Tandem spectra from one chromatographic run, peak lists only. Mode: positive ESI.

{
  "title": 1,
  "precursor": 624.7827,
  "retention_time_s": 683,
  "mz_values": [115.0765, 157.1206, 166.1265, 175.1329, 185.1133, 186.1237, 215.1603, 227.1985, 228.2045, 233.1711, 291.2131, 313.2009, 371.2401, 380.2441, 387.2338, 389.2512, 438.2869, 445.2677, 447.2909, 448.2961, 496.8290, 505.3288, 507.3352, 563.3734, 564.3826, 619.4061, 621.4093, 622.4266],
  "intensity_values": [638, 611, 259, 694, 201, 378, 194, 277, 256, 481, 382, 260, 221, 306, 310, 848, 245, 285, 1000, 320, 185, 806, 253, 607, 228, 263, 457, 264]
}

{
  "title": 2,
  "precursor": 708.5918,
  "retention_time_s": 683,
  "mz_values": [227.1989, 228.2024, 229.2070, 311.2907, 365.1336, 705.5098, 708.5816],
  "intensity_values": [1000, 89, 24, 26, 45, 25, 483]
}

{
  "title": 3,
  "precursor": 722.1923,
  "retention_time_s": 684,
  "mz_values": [117.0917, 133.0842, 175.1319, 197.1114, 233.1769, 271.2570, 273.1893, 283.2614, 284.2643, 285.2702, 307.2587, 308.2612, 315.2819, 331.2182, 409.2704, 438.2917, 438.7917, 447.2883, 466.3071, 505.3246, 506.3336, 525.8521, 563.3773, 621.4139, 679.4536, 703.6033, 720.5573, 720.6329],
  "intensity_values": [29, 38, 58, 26, 47, 25, 29, 1000, 204, 36, 50, 42, 25, 27, 26, 27, 26, 53, 29, 46, 30, 30, 38, 32, 47, 25, 31, 352]
}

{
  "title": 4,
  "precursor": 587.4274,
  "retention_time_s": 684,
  "mz_values": [81.0705, 110.0618, 127.0769, 149.1292, 177.1264, 209.1170, 259.1270, 273.1484, 275.1291, 279.1581, 283.2618, 283.3006, 284.2615, 289.1816, 295.8914, 299.1561, 301.1784, 303.1867, 305.1812, 307.2583, 309.2324, 309.2736, 329.2045, 359.2047, 409.2498, 529.4122, 531.3535, 587.4297],
  "intensity_values": [57, 71, 74, 110, 80, 99, 61, 110, 68, 56, 1000, 89, 184, 59, 62, 57, 133, 303, 71, 72, 69, 63, 213, 65, 56, 59, 62, 830]
}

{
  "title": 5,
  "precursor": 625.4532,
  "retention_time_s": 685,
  "mz_values": [115.0749, 117.0915, 157.1190, 175.1306, 186.1221, 233.1751, 273.1914, 291.2161, 313.2005, 331.2121, 349.2530, 371.2404, 380.2383, 387.2301, 389.2489, 390.2642, 447.2899, 448.2952, 496.3279, 503.3224, 505.3346, 506.3314, 563.3735, 564.3809, 621.4193, 622.4217, 623.4734, 623.5250],
  "intensity_values": [249, 784, 420, 759, 412, 457, 292, 453, 252, 408, 214, 227, 245, 228, 558, 192, 1000, 268, 239, 194, 536, 260, 759, 221, 723, 326, 329, 340]
}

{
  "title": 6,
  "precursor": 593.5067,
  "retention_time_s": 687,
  "mz_values": [93.0685, 119.0852, 121.1265, 123.0763, 139.1211, 157.0957, 161.1370, 205.0917, 218.9331, 237.1150, 245.1355, 292.2149, 299.1449, 310.3091, 311.2018, 311.2307, 312.1969, 313.2767, 381.3663, 384.1485, 389.3149, 396.4150, 432.2761, 526.3876, 554.3681, 591.3929, 591.4896, 593.5092],
  "intensity_values": [32, 33, 42, 36, 32, 35, 38, 53, 32, 30, 40, 34, 29, 33, 83, 40, 29, 34, 30, 30, 33, 32, 31, 33, 32, 42, 299, 1000]
}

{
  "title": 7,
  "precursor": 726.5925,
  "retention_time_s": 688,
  "mz_values": [193.1647, 213.1627, 233.1710, 245.2279, 259.1546, 262.2507, 280.2273, 284.2703, 313.1908, 387.2429, 389.2534, 409.2616, 411.2794, 416.2503, 438.2828, 445.2543, 447.3056, 496.3275, 503.3167, 525.3508, 554.3740, 615.4800, 621.4125, 723.5009, 723.5787, 724.4749, 724.5879, 726.5935],
  "intensity_values": [26, 25, 30, 25, 26, 63, 27, 28, 43, 27, 41, 40, 31, 28, 31, 31, 40, 38, 34, 28, 30, 29, 44, 26, 116, 32, 77, 1000]
}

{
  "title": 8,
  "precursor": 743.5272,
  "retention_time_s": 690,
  "mz_values": [115.0748, 117.0901, 175.1344, 183.2077, 184.0733, 215.1460, 215.1625, 233.1743, 309.2758, 310.2771, 317.8862, 375.2109, 380.2457, 409.7696, 461.3502, 505.3312, 553.3562, 554.3634, 561.3585, 563.3716, 599.4585, 622.4188, 677.4364, 679.4753, 688.5196, 739.6106, 740.5930, 741.5394],
  "intensity_values": [145, 116, 140, 81, 118, 62, 71, 124, 1000, 197, 51, 71, 121, 59, 51, 88, 54, 57, 73, 80, 62, 61, 97, 99, 61, 76, 119, 272]
}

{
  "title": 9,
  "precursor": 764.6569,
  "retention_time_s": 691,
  "mz_values": [99.0427, 135.1155, 213.1598, 251.2005, 261.2531, 283.2634, 284.2679, 307.2780, 309.2768, 325.2701, 343.2198, 351.2113, 353.2269, 358.7175, 373.3032, 377.3327, 455.3173, 465.3631, 496.3361, 502.3933, 624.4585, 625.4761, 629.4396, 761.5569, 762.5089, 762.5598, 762.6009, 764.6541],
  "intensity_values": [61, 90, 100, 80, 65, 1000, 176, 66, 71, 98, 68, 91, 62, 84, 65, 68, 83, 63, 76, 62, 76, 136, 89, 146, 78, 115, 89, 105]
}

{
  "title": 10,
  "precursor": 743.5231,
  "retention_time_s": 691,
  "mz_values": [117.0913, 147.1114, 157.1211, 175.1294, 175.1474, 176.1372, 177.1171, 185.1150, 233.1779, 255.1547, 291.2202, 309.2762, 310.2792, 331.2000, 438.7900, 447.2935, 467.3101, 483.3769, 505.3447, 524.3914, 547.4233, 563.3725, 599.4696, 621.4224, 678.5974, 737.5065, 740.6016, 741.5311],
  "intensity_values": [193, 76, 130, 74, 80, 99, 81, 84, 132, 137, 68, 1000, 145, 95, 102, 109, 110, 81, 123, 76, 85, 169, 96, 86, 111, 105, 174, 126]
}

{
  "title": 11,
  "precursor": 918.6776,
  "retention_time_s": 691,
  "mz_values": [89.0570, 117.0924, 157.1207, 175.1349, 186.1272, 195.1409, 215.1643, 233.1684, 262.1962, 270.7124, 273.1870, 291.2162, 349.2568, 407.2973, 447.3131, 465.3452, 475.2785, 621.4198, 679.4731, 732.5462, 790.5707, 853.6055, 911.4289, 914.6497, 915.6662, 916.6375, 916.7261, 917.1268],
  "intensity_values": [214, 459, 498, 834, 293, 257, 292, 907, 218, 216, 243, 295, 373, 218, 286, 241, 330, 260, 409, 232, 241, 241, 212, 317, 521, 1000, 276, 958]
}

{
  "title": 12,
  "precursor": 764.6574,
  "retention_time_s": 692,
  "mz_values": [101.1152, 177.1129, 184.0699, 197.1141, 233.0763, 283.1803, 283.2626, 284.2689, 287.2338, 309.2874, 310.2740, 315.1938, 325.2722, 367.2024, 472.3253, 479.3486, 481.3557, 483.2719, 509.4010, 523.4391, 599.4847, 629.4590, 643.4614, 761.6101, 762.5126, 762.5755, 762.6568, 764.6504],
  "intensity_values": [47, 97, 96, 59, 60, 59, 1000, 194, 46, 158, 84, 52, 117, 88, 46, 54, 57, 49, 52, 54, 72, 88, 46, 55, 90, 99, 56, 98]
}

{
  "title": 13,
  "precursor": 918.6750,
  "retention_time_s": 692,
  "mz_values": [115.0748, 117.0908, 158.1318, 175.1385, 233.1686, 273.1890, 291.2135, 360.2481, 389.2463, 417.2514, 429.2852, 465.3495, 505.3284, 506.3369, 523.3799, 571.3970, 575.4312, 621.4155, 674.5170, 677.4418, 737.5142, 778.6201, 852.6119, 915.6796, 916.6075, 916.6885, 917.1345, 918.6618],
  "intensity_values": [243, 513, 241, 935, 581, 276, 1000, 237, 297, 235, 239, 342, 282, 280, 250, 286, 337, 386, 256, 274, 323, 303, 286, 393, 894, 429, 513, 360]
}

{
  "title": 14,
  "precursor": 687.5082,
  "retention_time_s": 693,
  "mz_values": [123.1178, 124.0854, 147.1212, 149.1332, 151.1099, 177.0964, 227.1620, 255.2355, 265.1617, 265.2586, 277.1992, 281.1295, 283.2682, 320.2815, 329.1876, 341.1968, 401.2294, 402.2407, 429.3886, 481.2061, 613.3560, 669.9659, 683.5621, 684.4818, 684.5552, 685.4990, 685.9559, 687.5132],
  "intensity_values": [25, 29, 24, 33, 25, 42, 27, 32, 25, 28, 32, 24, 40, 24, 27, 31, 207, 46, 29, 26, 24, 30, 72, 29, 73, 1000, 35, 299]
}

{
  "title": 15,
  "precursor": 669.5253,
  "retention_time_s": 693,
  "mz_values": [111.0829, 207.1341, 217.1240, 227.2006, 228.2002, 229.2087, 233.0354, 301.1794, 309.2866, 323.2487, 329.2040, 343.2248, 344.2162, 359.2223, 365.1288, 366.1348, 383.2191, 385.2271, 387.2078, 446.2506, 485.3772, 599.4691, 665.5613, 666.5635, 667.4804, 667.5215, 667.5618, 669.5244],
  "intensity_values": [18, 16, 19, 54, 55, 34, 16, 23, 22, 28, 18, 44, 18, 26, 45, 20, 24, 29, 20, 21, 28, 83, 46, 92, 50, 45, 50, 1000]
}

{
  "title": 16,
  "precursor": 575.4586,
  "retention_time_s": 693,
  "mz_values": [104.0086, 135.1086, 167.0679, 175.1481, 190.9010, 227.1993, 228.2029, 229.2090, 233.1127, 255.2301, 259.1612, 261.1061, 263.1587, 269.2488, 275.1610, 283.2336, 283.2720, 284.2677, 289.1726, 291.1857, 292.2037, 319.2253, 337.1007, 463.2914, 464.3099, 547.3869, 573.4367, 573.4843],
  "intensity_values": [30, 33, 30, 45, 34, 1000, 93, 28, 36, 29, 31, 30, 29, 37, 31, 28, 38, 29, 95, 68, 38, 170, 45, 81, 42, 33, 41, 72]
}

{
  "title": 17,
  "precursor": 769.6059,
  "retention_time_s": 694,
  "mz_values": [184.0703, 193.1209, 195.1003, 228.2019, 261.1818, 263.1250, 275.1628, 284.2683, 310.2069, 359.1216, 383.2269, 411.3501, 429.2649, 455.3063, 485.2820, 487.3068, 489.3104, 512.3071, 513.3355, 612.4833, 628.0861, 765.5874, 766.5839, 766.6441, 767.5110, 767.5383, 767.6045, 769.6143],
  "intensity_values": [215, 79, 79, 76, 70, 76, 78, 94, 94, 64, 77, 103, 79, 67, 205, 67, 71, 75, 70, 76, 72, 94, 195, 92, 198, 253, 328, 1000]
}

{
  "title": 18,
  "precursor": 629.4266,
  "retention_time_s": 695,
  "mz_values": [117.0894, 175.1306, 186.1234, 215.1459, 233.1754, 283.2625, 284.2664, 307.2626, 317.1734, 323.2544, 331.2041, 351.2225, 351.7241, 380.2471, 389.2492, 409.2682, 409.7653, 438.2823, 447.2917, 496.3282, 505.3354, 506.3350, 563.3732, 621.4214, 625.4997, 626.5006, 627.5073, 629.4282],
  "intensity_values": [121, 125, 166, 90, 136, 1000, 108, 82, 192, 111, 102, 88, 85, 175, 222, 89, 83, 184, 416, 124, 210, 109, 136, 211, 106, 561, 250, 500]
}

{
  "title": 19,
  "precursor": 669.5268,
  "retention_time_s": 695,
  "mz_values": [84.0924, 157.0991, 209.1556, 227.1999, 228.2039, 229.2138, 233.1828, 263.1661, 283.2583, 292.2304, 323.2536, 329.8789, 333.1790, 365.1208, 365.1415, 385.2217, 385.3094, 387.2487, 389.2426, 485.3763, 558.3711, 560.3829, 600.4532, 665.5684, 666.5692, 667.5053, 667.5775, 669.5272],
  "intensity_values": [25, 24, 20, 31, 66, 19, 29, 19, 42, 23, 21, 19, 20, 19, 21, 20, 22, 103, 34, 23, 34, 21, 36, 22, 70, 53, 65, 1000]
}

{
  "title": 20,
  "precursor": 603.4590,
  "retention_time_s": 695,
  "mz_values": [87.9816, 95.0877, 121.0640, 145.1068, 147.1165, 154.1247, 192.9775, 209.1601, 237.1054, 263.1756, 277.1650, 291.1974, 297.2823, 317.1680, 317.2176, 319.1849, 320.1902, 321.2435, 322.2488, 361.9193, 365.1429, 443.3466, 459.3833, 533.3403, 601.4370, 601.4777, 601.5641, 603.4584],
  "intensity_values": [48, 42, 37, 51, 39, 52, 47, 40, 40, 59, 46, 39, 64, 86, 36, 1000, 211, 61, 49, 36, 43, 50, 36, 40, 78, 101, 43, 325]
}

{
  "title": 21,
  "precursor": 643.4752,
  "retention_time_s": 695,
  "mz_values": [125.0973, 145.0951, 163.1137, 189.1600, 199.1612, 219.2126, 233.0775, 233.1741, 235.0710, 283.2575, 295.2663, 302.9779, 317.2128, 328.8906, 357.2044, 359.2198, 361.2719, 387.2535, 517.8680, 525.3477, 540.8188, 563.3754, 639.5441, 640.5059, 640.5476, 641.4786, 641.5435, 643.4738],
  "intensity_values": [91, 81, 100, 111, 86, 127, 376, 145, 111, 128, 125, 91, 82, 83, 117, 163, 95, 137, 84, 101, 92, 122, 162, 142, 207, 570, 305, 1000]
}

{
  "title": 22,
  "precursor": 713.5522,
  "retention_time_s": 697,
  "mz_values": [123.0541, 133.0864, 161.1306, 223.1318, 228.1992, 233.0760, 261.1429, 278.2436, 283.2563, 333.1912, 385.2317, 401.2217, 402.2268, 403.2442, 404.2466, 427.2041, 427.2417, 429.2573, 430.2543, 432.2739, 615.4813, 643.4569, 644.4660, 709.5919, 710.5864, 711.4858, 711.5837, 713.5506],
  "intensity_values": [94, 68, 108, 70, 74, 194, 72, 79, 71, 68, 90, 118, 80, 232, 91, 82, 69, 128, 94, 86, 96, 201, 119, 180, 290, 199, 179, 1000]
}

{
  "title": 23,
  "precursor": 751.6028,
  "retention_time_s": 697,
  "mz_values": [109.0986, 125.0956, 127.0699, 138.0988, 151.1141, 194.1135, 214.1608, 227.1992, 228.1994, 247.2015, 267.1531, 309.2804, 310.2820, 311.2904, 311.3323, 312.2977, 315.1965, 441.3525, 454.3114, 471.2972, 680.9626, 747.5873, 748.6100, 749.5045, 749.5517, 749.5978, 749.6420, 751.6044],
  "intensity_values": [16, 24, 14, 23, 24, 14, 15, 56, 17, 14, 24, 120, 90, 136, 16, 16, 15, 15, 19, 20, 17, 15, 23, 17, 36, 43, 31, 1000]
}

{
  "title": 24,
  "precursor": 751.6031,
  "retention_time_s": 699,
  "mz_values": [100.1055, 109.0311, 177.1133, 184.0733, 202.9733, 227.1989, 228.2060, 235.1673, 304.1759, 309.2771, 310.2786, 311.1786, 311.2905, 312.2902, 313.2849, 317.2113, 353.1839, 359.2770, 370.3510, 411.3621, 471.3100, 497.3631, 692.5765, 748.5858, 749.5154, 749.5528, 749.6217, 751.6007],
  "intensity_values": [16, 17, 24, 16, 17, 53, 37, 17, 19, 141, 137, 15, 117, 46, 16, 20, 23, 15, 19, 37, 19, 17, 27, 24, 26, 46, 35, 1000]
}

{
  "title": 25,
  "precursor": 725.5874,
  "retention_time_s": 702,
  "mz_values": [126.0704, 133.0763, 149.0938, 178.1265, 197.1214, 226.9463, 242.0920, 252.1688, 255.1567, 255.2349, 283.2602, 284.2644, 285.2706, 387.2388, 409.7738, 445.2664, 469.2818, 495.3214, 583.3966, 589.4355, 621.4192, 622.4114, 679.4574, 689.5300, 707.5649, 723.4860, 723.5625, 725.5877],
  "intensity_values": [33, 27, 37, 30, 29, 40, 30, 32, 30, 39, 68, 76, 62, 31, 38, 31, 30, 33, 44, 38, 29, 28, 35, 34, 28, 47, 151, 1000]
}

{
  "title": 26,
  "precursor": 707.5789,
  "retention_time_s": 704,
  "mz_values": [121.0663, 133.1015, 146.1197, 152.1124, 163.0753, 175.1118, 179.1093, 197.1297, 217.1654, 227.2013, 239.1440, 291.2272, 297.2790, 307.2598, 309.2767, 310.2805, 311.2920, 312.2951, 365.1324, 366.1415, 395.2939, 425.3323, 427.2409, 456.2289, 704.5341, 705.5210, 705.5757, 707.5781],
  "intensity_values": [10, 13, 13, 9, 10, 9, 9, 11, 9, 108, 9, 9, 9, 10, 49, 55, 80, 36, 51, 19, 10, 15, 11, 10, 21, 22, 10, 1000]
}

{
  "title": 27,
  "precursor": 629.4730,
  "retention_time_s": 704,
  "mz_values": [195.1177, 283.2617, 284.2618, 315.1541, 317.1722, 318.1745, 323.2566, 325.2674, 343.2225, 345.2036, 347.2207, 371.2506, 380.2455, 389.2434, 409.2645, 505.3326, 563.3769, 621.4130, 625.5046, 626.4995, 627.4528, 627.5008, 629.4737],
  "intensity_values": [22, 1000, 76, 20, 729, 145, 26, 23, 28, 50, 34, 23, 20, 38, 34, 69, 25, 29, 28, 158, 28, 75, 319]
}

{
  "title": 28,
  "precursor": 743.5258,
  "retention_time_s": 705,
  "mz_values": [117.0899, 158.1271, 175.1322, 206.1308, 233.1730, 244.1629, 273.1852, 291.2152, 305.8678, 309.2785, 331.2357, 389.2469, 395.3668, 397.3824, 447.2901, 467.3141, 503.3174, 505.3336, 561.3604, 621.4198, 676.5903, 677.5806, 679.4619, 680.4572, 737.5026, 740.6091, 741.5634, 743.5249],
  "intensity_values": [203, 121, 407, 112, 312, 120, 125, 240, 128, 1000, 123, 160, 150, 122, 225, 202, 112, 182, 144, 121, 405, 167, 127, 126, 138, 180, 292, 205]
}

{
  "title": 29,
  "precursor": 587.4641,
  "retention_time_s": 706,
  "mz_values": [109.0992, 115.0369, 121.0648, 149.1365, 163.1088, 179.1819, 183.1506, 189.1659, 226.9575, 241.2301, 250.1382, 261.1467, 261.2265, 274.1637, 275.1599, 276.1621, 283.2608, 284.2002, 284.2641, 285.2680, 301.1742, 303.1899, 304.2010, 324.2537, 521.3218, 530.3671, 585.4422, 587.4612],
  "intensity_values": [28, 28, 29, 38, 26, 28, 29, 28, 24, 26, 26, 152, 24, 30, 630, 69, 1000, 30, 138, 37, 121, 353, 112, 30, 31, 25, 43, 203]
}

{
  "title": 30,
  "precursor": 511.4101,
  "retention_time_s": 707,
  "mz_values": [93.0681, 227.1381, 228.1398, 235.1454, 240.2679, 300.0592, 311.9984, 365.1279, 385.3318, 403.2216, 411.3585, 422.4650, 423.4379, 466.5277, 508.5128, 509.2729, 511.4154],
  "intensity_values": [83, 1000, 229, 51, 263, 71, 63, 104, 47, 64, 62, 377, 48, 55, 63, 52, 661]
}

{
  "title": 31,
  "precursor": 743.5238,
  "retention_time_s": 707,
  "mz_values": [117.0915, 157.1232, 175.1320, 186.1252, 206.1397, 215.1457, 233.1741, 244.1656, 273.1804, 309.2328, 309.2755, 337.1044, 342.2230, 389.2552, 447.2887, 496.3264, 505.3338, 525.3444, 554.3754, 563.3698, 621.4152, 676.5864, 677.6005, 679.4617, 737.4975, 739.5856, 741.5368, 741.5837],
  "intensity_values": [790, 260, 702, 284, 242, 212, 624, 415, 234, 218, 1000, 751, 226, 368, 465, 375, 606, 254, 361, 561, 347, 748, 272, 506, 421, 374, 440, 365]
}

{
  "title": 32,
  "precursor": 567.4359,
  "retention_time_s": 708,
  "mz_values": [106.0706, 107.0843, 114.0620, 133.1087, 135.0803, 145.1040, 147.1175, 158.9617, 161.0535, 162.1346, 165.0834, 167.0975, 185.1316, 226.9457, 235.0983, 257.1499, 262.2511, 283.1658, 283.2862, 284.1652, 299.2994, 310.3079, 431.0750, 436.2942, 500.3837, 507.2288, 565.4756, 567.4303],
  "intensity_values": [67, 75, 68, 74, 66, 56, 72, 88, 58, 72, 60, 51, 88, 133, 51, 66, 59, 1000, 132, 242, 67, 72, 53, 55, 56, 56, 79, 377]
}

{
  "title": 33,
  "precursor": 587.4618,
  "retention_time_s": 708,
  "mz_values": [109.1008, 171.1170, 261.1412, 275.1610, 276.1588, 283.2630, 284.2647, 301.1651, 303.1905, 304.1943, 307.2599, 411.3633, 584.4763, 585.4553, 587.4614],
  "intensity_values": [35, 28, 42, 321, 70, 1000, 223, 21, 198, 69, 22, 23, 28, 34, 132]
}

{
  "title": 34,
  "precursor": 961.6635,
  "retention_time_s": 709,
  "mz_values": [101.0967, 175.1325, 186.1219, 215.1452, 233.1747, 235.1588, 244.1648, 273.1882, 302.2067, 302.7119, 331.2292, 389.2472, 447.2892, 503.3178, 563.3728, 621.4247, 622.4071, 679.4576, 680.4644, 737.5056, 796.5660, 853.5791, 958.1876, 958.6903, 959.1840, 959.6556, 959.6957, 961.6647],
  "intensity_values": [98, 287, 155, 250, 344, 124, 209, 122, 222, 103, 116, 119, 132, 105, 185, 213, 106, 108, 142, 128, 105, 229, 593, 1000, 671, 353, 297, 717]
}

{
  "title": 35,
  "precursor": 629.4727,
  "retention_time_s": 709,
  "mz_values": [283.2611, 284.2624, 317.1721, 318.1729, 319.1862, 345.1985, 346.2094, 347.2260, 471.3793, 625.4992, 626.4995, 627.4968, 629.4694],
  "intensity_values": [1000, 81, 178, 61, 33, 28, 25, 23, 21, 39, 79, 48, 104]
}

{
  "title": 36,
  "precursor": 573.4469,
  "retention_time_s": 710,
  "mz_values": [81.9217, 109.1010, 113.0679, 124.0893, 161.1355, 177.0850, 205.1011, 215.9951, 219.0977, 227.1973, 228.1965, 233.1134, 234.1180, 237.2067, 252.1215, 256.9095, 261.1126, 261.1425, 270.9650, 283.2602, 291.1935, 299.1240, 337.1028, 377.2824, 382.1126, 444.3398, 571.4352, 573.4441],
  "intensity_values": [34, 33, 26, 33, 31, 28, 28, 36, 29, 1000, 28, 611, 113, 29, 57, 41, 36, 115, 44, 50, 260, 28, 39, 27, 31, 34, 68, 319]
}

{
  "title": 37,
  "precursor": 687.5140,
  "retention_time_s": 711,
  "mz_values": [98.9857, 121.0682, 133.0997, 167.1046, 209.1553, 225.0455, 261.2217, 283.2650, 309.2770, 315.1660, 359.0367, 361.2348, 375.2434, 399.2199, 401.2271, 401.3392, 402.2312, 402.2948, 403.2409, 404.2465, 447.2880, 457.3892, 621.4194, 667.4659, 683.5654, 684.5450, 685.4949, 687.5104],
  "intensity_values": [38, 53, 45, 42, 38, 40, 56, 39, 45, 47, 42, 59, 46, 38, 1000, 47, 356, 38, 375, 51, 38, 62, 40, 62, 65, 103, 619, 312]
}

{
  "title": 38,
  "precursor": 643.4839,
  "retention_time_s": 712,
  "mz_values": [115.0734, 117.0904, 157.1227, 175.1317, 186.1246, 215.1473, 231.1584, 233.1755, 291.2153, 313.1985, 389.2490, 407.2921, 409.2704, 429.2805, 438.2855, 445.2720, 447.2934, 448.2929, 503.3108, 505.3349, 506.3302, 561.3539, 563.3754, 564.3765, 621.4195, 640.5460, 641.5001, 643.4843],
  "intensity_values": [313, 460, 334, 1000, 244, 167, 153, 844, 354, 355, 689, 226, 150, 170, 234, 216, 905, 215, 208, 703, 147, 184, 433, 148, 490, 203, 354, 239]
}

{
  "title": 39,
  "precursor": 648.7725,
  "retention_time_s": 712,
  "mz_values": [117.0893, 157.1214, 175.1327, 186.1248, 215.1447, 233.1706, 273.1850, 291.2150, 331.2063, 337.1018, 351.2318, 371.2371, 380.2475, 389.2479, 390.2625, 409.2679, 438.2790, 447.2896, 467.3024, 487.3242, 503.3146, 505.3333, 506.3339, 525.3510, 563.3737, 621.4185, 622.4240, 648.7805],
  "intensity_values": [473, 247, 427, 187, 208, 226, 210, 169, 269, 580, 235, 152, 233, 502, 158, 299, 318, 740, 378, 151, 168, 548, 212, 187, 329, 465, 203, 1000]
}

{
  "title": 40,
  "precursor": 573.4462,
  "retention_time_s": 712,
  "mz_values": [111.1139, 133.0067, 135.0667, 147.0130, 149.0975, 176.1134, 181.0502, 184.8881, 208.0227, 227.1991, 228.2065, 230.1992, 232.9908, 233.1143, 234.1552, 251.1248, 255.2276, 261.1478, 263.1604, 273.1527, 283.2585, 291.1922, 292.1917, 301.1742, 309.2779, 337.1009, 438.2361, 573.4478],
  "intensity_values": [46, 48, 57, 55, 64, 37, 55, 41, 44, 1000, 38, 40, 43, 292, 61, 42, 65, 187, 66, 42, 53, 419, 53, 47, 51, 120, 44, 571]
}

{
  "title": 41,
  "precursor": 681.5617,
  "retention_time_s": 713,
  "mz_values": [109.0634, 129.8779, 183.1057, 207.1341, 209.1222, 211.0956, 227.1978, 255.2305, 279.1553, 283.2618, 284.2662, 285.2653, 286.2801, 299.2788, 325.2177, 337.1032, 338.1055, 361.2328, 365.1335, 366.1362, 367.1458, 373.2352, 383.2217, 401.2312, 443.3483, 678.5204, 679.5458, 681.5634],
  "intensity_values": [25, 9, 14, 12, 9, 8, 13, 11, 16, 55, 62, 33, 9, 8, 10, 34, 21, 15, 76, 29, 9, 8, 9, 18, 16, 17, 83, 1000]
}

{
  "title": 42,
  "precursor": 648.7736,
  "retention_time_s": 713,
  "mz_values": [115.0760, 117.0900, 175.1320, 186.1225, 215.1418, 233.1736, 244.1638, 291.2144, 313.1960, 331.2135, 337.1016, 380.2394, 389.2496, 390.2532, 409.2649, 409.7663, 438.2821, 447.2909, 448.2953, 467.3105, 496.3313, 503.3175, 505.3334, 561.3533, 563.3768, 621.4174, 622.4276, 648.7712],
  "intensity_values": [150, 360, 371, 227, 256, 272, 181, 169, 142, 157, 409, 329, 448, 150, 413, 127, 191, 569, 321, 168, 224, 173, 433, 135, 358, 432, 141, 1000]
}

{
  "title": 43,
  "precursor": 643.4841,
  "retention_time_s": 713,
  "mz_values": [115.0745, 117.0894, 157.1227, 175.1322, 197.1126, 215.1447, 233.1738, 244.1648, 273.1897, 291.2131, 329.2425, 351.2223, 389.2468, 409.2605, 438.2893, 447.2917, 448.2999, 467.3069, 487.3311, 503.3183, 505.3351, 561.3533, 563.3760, 621.4131, 622.4175, 640.5410, 641.4697, 641.5419],
  "intensity_values": [377, 689, 383, 712, 182, 205, 1000, 204, 200, 302, 205, 152, 698, 283, 237, 845, 329, 185, 176, 244, 635, 162, 506, 452, 230, 172, 187, 393]
}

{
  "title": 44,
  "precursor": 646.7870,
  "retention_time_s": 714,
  "mz_values": [115.0762, 117.0904, 157.1027, 157.1214, 175.1313, 186.1225, 215.1425, 233.1749, 255.1537, 273.1846, 291.2145, 313.1960, 371.2370, 380.2425, 389.2500, 390.2495, 409.2676, 438.2892, 438.7913, 447.2916, 467.3069, 467.8023, 496.3286, 503.3175, 505.3332, 506.3366, 563.3752, 621.4180],
  "intensity_values": [197, 646, 182, 398, 851, 602, 314, 688, 205, 290, 305, 311, 245, 259, 649, 182, 254, 236, 202, 1000, 261, 215, 220, 221, 924, 197, 729, 684]
}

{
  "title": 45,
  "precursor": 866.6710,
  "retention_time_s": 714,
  "mz_values": [105.0715, 133.0963, 179.1029, 209.1397, 223.1008, 255.2295, 255.2846, 297.2728, 333.1814, 339.3248, 343.3083, 362.1706, 362.9330, 413.3377, 438.2941, 471.4012, 553.3453, 566.4163, 579.3989, 581.4153, 597.4359, 733.5683, 862.6224, 863.6260, 863.6486, 864.6105, 864.6772, 866.6614],
  "intensity_values": [83, 115, 73, 75, 69, 342, 81, 136, 64, 101, 78, 89, 87, 69, 101, 63, 94, 71, 145, 120, 64, 75, 85, 125, 163, 204, 89, 1000]
}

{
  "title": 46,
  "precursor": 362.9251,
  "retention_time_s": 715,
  "mz_values": [90.9780, 105.0333, 119.0876, 133.1013, 163.0755, 170.9658, 196.1092, 226.9534, 243.0955, 262.1365, 274.1626, 287.1720, 303.2611, 320.1409, 347.1922],
  "intensity_values": [414, 479, 280, 313, 1000, 234, 186, 573, 785, 189, 186, 257, 323, 238, 397]
}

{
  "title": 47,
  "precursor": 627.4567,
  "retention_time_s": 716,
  "mz_values": [96.0878, 107.0861, 159.0804, 225.1607, 235.1458, 262.1934, 265.1843, 278.1752, 280.1944, 283.2655, 285.1711, 317.1701, 319.1893, 325.1972, 328.1968, 354.8903, 371.2468, 471.3780, 472.2879, 472.3803, 513.4048, 514.3709, 525.8406, 554.3717, 596.5098, 624.5039, 625.4996, 627.4621],
  "intensity_values": [51, 103, 58, 53, 58, 51, 72, 52, 56, 104, 54, 255, 117, 62, 86, 57, 85, 589, 54, 81, 92, 53, 54, 66, 55, 91, 1000, 232]
}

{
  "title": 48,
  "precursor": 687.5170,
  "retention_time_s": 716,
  "mz_values": [111.0785, 115.0789, 122.0367, 175.1337, 183.0974, 184.8893, 187.1463, 232.1589, 235.0538, 283.2616, 309.2786, 315.2909, 318.1744, 347.1755, 375.2227, 391.2744, 401.2289, 402.2265, 403.2419, 404.2390, 411.3557, 413.3670, 683.5779, 684.5675, 685.4313, 685.4933, 685.5511, 687.5119],
  "intensity_values": [106, 84, 103, 111, 106, 90, 133, 81, 89, 178, 166, 84, 126, 79, 154, 88, 386, 287, 1000, 158, 134, 94, 87, 205, 125, 637, 224, 907]
}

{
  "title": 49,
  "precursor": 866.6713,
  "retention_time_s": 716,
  "mz_values": [95.0468, 113.1289, 117.0914, 125.0970, 125.1583, 177.1122, 183.1008, 190.0156, 217.1223, 226.9557, 229.1558, 255.2332, 256.2327, 283.2603, 297.2773, 298.2825, 324.1239, 383.3215, 431.2332, 443.3517, 511.3701, 575.4384, 794.6299, 805.6144, 863.6016, 863.6622, 864.6711, 866.6755],
  "intensity_values": [79, 84, 130, 93, 113, 193, 86, 102, 78, 88, 78, 761, 140, 86, 199, 110, 90, 80, 79, 82, 118, 93, 99, 93, 219, 183, 140, 1000]
}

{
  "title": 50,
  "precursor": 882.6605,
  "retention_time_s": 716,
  "mz_values": [93.0597, 121.1060, 124.0858, 151.1107, 177.1181, 191.1415, 199.1187, 211.2071, 217.1141, 253.1427, 293.2877, 301.0151, 309.2732, 365.2325, 545.3762, 546.4244, 627.4385, 703.4669, 743.5100, 748.6281, 767.5772, 795.5591, 879.6075, 879.6694, 880.5901, 880.6625, 880.7532, 882.6716],
  "intensity_values": [88, 85, 111, 102, 109, 84, 83, 79, 85, 76, 88, 79, 74, 83, 75, 87, 80, 79, 74, 73, 83, 74, 74, 264, 119, 169, 79, 1000]
}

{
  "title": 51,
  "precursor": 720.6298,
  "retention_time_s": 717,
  "mz_values": [89.0504, 89.0589, 107.0863, 127.0725, 133.0840, 134.0853, 149.1296, 163.1116, 183.1364, 227.2009, 283.2622, 284.2651, 291.1883, 307.2702, 309.2736, 310.2921, 327.2873, 333.2139, 371.2328, 371.3677, 407.2896, 411.3561, 434.2859, 460.3705, 477.2868, 649.1126, 717.5106, 718.6038],
  "intensity_values": [33, 36, 34, 34, 68, 37, 33, 58, 34, 65, 1000, 242, 35, 75, 42, 39, 36, 37, 45, 36, 33, 59, 36, 33, 35, 33, 84, 71]
}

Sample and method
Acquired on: maXis
Study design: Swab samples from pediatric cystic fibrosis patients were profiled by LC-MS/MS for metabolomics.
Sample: run type: blank; method: maXis LC-MS/MS
Data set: Pediatric CF samples
Accession: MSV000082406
